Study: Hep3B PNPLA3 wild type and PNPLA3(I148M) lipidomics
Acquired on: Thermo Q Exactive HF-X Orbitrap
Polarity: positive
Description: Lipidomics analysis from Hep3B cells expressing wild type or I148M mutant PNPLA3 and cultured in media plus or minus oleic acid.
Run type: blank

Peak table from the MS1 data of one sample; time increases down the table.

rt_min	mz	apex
10.40	342.2998	8.0e4
10.40	584.4363	7.6e4
10.41	255.1579	1.1e5
10.41	253.1796	9.7e4
10.41	288.2167	8.7e4
10.43	341.2666	1.5e5
10.43	694.6188	1.3e5
10.43	243.0191	1.1e5
10.43	228.1593	8.1e4
10.43	484.3841	7.8e4
10.43	285.1691	7.8e4
10.43	250.1783	7.8e4
10.44	227.1276	1.1e5
10.44	348.2015	1.0e5
10.44	371.3152	9.3e4
10.44	281.2108	9.3e4
10.44	577.5120	7.6e4
10.46	330.3000	1.2e5
10.46	496.3850	1.2e5
10.46	299.1100	1.1e5
10.46	265.2161	1.1e5
10.46	558.4216	1.0e5
10.46	261.9610	9.5e4
10.47	726.5823	1.1e5
10.47	660.4880	1.1e5
10.47	256.1541	1.1e5
10.47	252.9092	1.0e5
10.47	748.6791	9.6e4
10.47	386.3268	9.2e4
10.47	300.2166	8.5e4
10.47	529.4703	8.2e4
10.47	229.1046	8.1e4
10.47	224.1491	7.7e4
10.49	804.7174	1.7e5
10.49	602.4736	1.3e5
10.49	772.6913	1.2e5
10.49	413.3236	1.2e5
10.49	751.6325	1.0e5
10.49	818.7335	1.0e5
10.49	233.1534	1.0e5
10.49	340.9351	1.0e5
10.50	773.6906	1.4e5
10.50	733.6930	1.4e5
10.50	507.4883	1.3e5
10.50	720.6515	1.3e5
10.50	254.9073	1.1e5
10.50	542.4524	9.7e4
10.50	682.5992	8.7e4
10.52	408.9222	1.1e5
10.52	558.4479	1.0e5
10.52	272.2581	9.8e4
10.52	241.2161	9.6e4
10.52	399.3081	9.1e4
10.52	309.2269	8.8e4
10.53	706.5929	1.5e5
10.53	540.5349	1.5e5
10.53	377.3253	9.5e4
10.53	311.2943	8.8e4
10.53	229.1423	8.2e4
10.55	723.7079	1.9e5
10.55	738.7439	1.7e5
10.55	208.1331	1.5e5
10.55	457.3497	1.4e5
10.55	401.3525	1.4e5
10.55	369.2980	1.3e5
10.55	672.6658	1.2e5
10.55	207.1590	1.1e5
10.55	302.2688	1.0e5
10.55	630.5054	1.0e5
10.55	224.1855	1.0e5
10.55	409.1984	1.0e5
10.56	801.7269	1.6e5
10.56	650.5925	1.5e5
10.56	1393.2252	1.4e5
10.56	477.4778	1.2e5
10.58	244.1543	1.5e5
10.58	241.1795	1.1e5
10.58	302.7936	9.3e4
10.59	216.1957	1.1e5
10.59	319.2841	1.0e5
10.59	293.2101	1.0e5
10.59	438.2271	9.9e4
10.59	753.6630	8.9e4
10.61	216.1593	1.6e5
10.61	775.7113	1.3e5
10.61	258.1699	1.2e5
10.61	693.6376	1.2e5
10.61	455.3453	9.8e4
10.61	386.3276	8.7e4
10.61	908.6497	8.7e4
10.63	271.2265	9.4e4
10.63	651.5948	8.5e4
10.63	355.3203	8.3e4
10.64	684.6406	1.6e5
10.64	724.7305	1.2e5
10.64	666.6921	1.1e5
10.64	408.3318	1.0e5
10.64	400.2538	1.0e5
10.64	302.1960	9.7e4
10.64	209.1170	9.5e4
